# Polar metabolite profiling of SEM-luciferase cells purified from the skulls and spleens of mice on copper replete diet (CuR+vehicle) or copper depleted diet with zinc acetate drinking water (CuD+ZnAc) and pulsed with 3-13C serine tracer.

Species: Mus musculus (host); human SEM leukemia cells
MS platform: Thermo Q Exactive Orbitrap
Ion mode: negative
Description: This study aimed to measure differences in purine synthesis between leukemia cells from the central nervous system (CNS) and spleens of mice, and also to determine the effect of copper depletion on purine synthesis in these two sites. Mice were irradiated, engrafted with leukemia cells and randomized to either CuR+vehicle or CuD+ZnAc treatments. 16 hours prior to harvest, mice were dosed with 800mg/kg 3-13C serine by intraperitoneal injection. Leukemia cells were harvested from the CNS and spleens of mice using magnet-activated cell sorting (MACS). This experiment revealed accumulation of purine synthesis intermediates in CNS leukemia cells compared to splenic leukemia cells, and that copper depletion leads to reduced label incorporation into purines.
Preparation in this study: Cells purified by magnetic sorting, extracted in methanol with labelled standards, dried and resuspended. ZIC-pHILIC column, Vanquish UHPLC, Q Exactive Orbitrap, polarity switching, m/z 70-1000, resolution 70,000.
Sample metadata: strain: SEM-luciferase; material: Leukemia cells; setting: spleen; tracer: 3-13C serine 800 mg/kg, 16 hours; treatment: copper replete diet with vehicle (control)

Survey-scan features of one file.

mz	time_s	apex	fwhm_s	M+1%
875.032	562	5.8e5	10	-
658.032	562	5.2e5	10	-
377.018	562	4.9e5	24	-
596.029	562	3.7e5	15	-
249.026	562	3.6e5	22	-
362.043	562	3.5e5	20	-
147.077	562	3.1e5	16	-
312.086	562	2.8e5	8	-
213.982	563	3.4e6	65	-
853.059	563	2.2e6	10	44
73.030	563	1.4e6	21	-
820.088	563	1.0e6	10	-
197.977	563	8.5e5	9	-
213.002	563	8.0e5	30	-
586.994	563	7.0e5	17	-
441.051	563	6.9e5	22	-
527.034	563	5.3e5	8	-
158.926	563	5.3e5	16	-
299.039	563	4.3e5	15	-
503.197	563	4.0e5	8	-
641.024	563	3.2e5	8	-
290.968	565	3.5e6	16	-
361.019	565	3.3e6	11	-
71.014	565	3.3e6	26	-
425.004	565	3.2e6	14	-
152.981	565	2.4e6	22	-
405.030	565	1.6e6	18	-
494.049	565	1.1e6	13	-
86.001	565	6.9e5	21	-
599.021	565	6.0e5	10	-
559.099	565	4.7e5	8	-
276.988	565	2.8e5	13	-
130.999	566	1.6e6	22	-
168.991	566	1.3e6	14	-
191.011	566	1.3e6	25	-
100.041	566	1.3e6	34	-
379.029	566	1.1e6	9	-
566.115	566	9.4e5	15	-
361.040	566	8.2e5	16	-
183.007	566	7.2e5	24	-
208.047	566	5.4e5	23	-
541.087	566	4.9e5	10	-
135.045	566	4.3e5	54	-
282.039	566	3.9e5	8	-
91.040	566	3.5e5	9	-
352.974	566	3.2e5	22	-
502.982	566	2.4e5	10	-
423.041	567	1.8e6	15	-
129.039	567	1.5e6	94	-
628.060	567	1.4e6	14	-
343.030	567	1.1e6	17	-
129.025	567	1.0e6	24	-
129.015	567	8.1e5	20	-
129.024	567	6.6e5	24	-
601.073	567	4.4e5	16	-
290.089	567	4.2e5	14	-
556.096	567	3.9e5	11	-
390.051	567	3.2e5	13	-
112.052	567	3.1e5	7	-
161.036	567	3.1e5	20	-
461.025	567	2.9e5	14	-
383.065	567	2.5e5	11	-
276.073	567	2.5e5	8	-
273.039	568	2.1e6	15	-
119.035	568	1.7e6	33	-
217.017	568	1.2e6	16	-
147.036	568	1.1e6	22	-
191.029	568	1.1e6	10	-
147.035	568	7.9e5	24	-
253.051	568	7.3e5	13	-
422.076	568	6.7e5	13	-
403.063	568	6.6e5	16	-
100.012	568	6.4e5	24	-
304.039	568	5.8e5	6	-
140.983	568	4.2e5	16	-
963.091	568	3.8e5	11	-
190.949	568	3.7e5	22	-
269.213	568	3.2e5	9	-
129.060	568	3.0e5	11	-
191.091	568	2.8e5	14	-
147.025	569	9.7e5	24	-
322.046	569	8.0e5	13	-
320.358	569	6.4e5	15	-
191.008	569	4.4e5	11	-
465.066	569	4.3e5	9	-
128.980	569	3.7e5	15	-
196.062	569	3.7e5	52	-
366.069	569	3.4e5	34	-
378.086	569	2.7e5	10	-
124.023	569	2.3e5	15	-
88.004	570	1.2e6	185	-
191.013	570	1.2e6	13	-
147.025	570	8.5e5	10	-
769.081	570	6.1e5	8	-
298.071	570	4.7e5	8	-
247.047	570	3.3e5	9	-
381.544	572	2.9e6	16	30
481.041	572	2.6e6	17	39
201.005	572	1.8e6	24	-
774.075	572	8.0e5	7	45
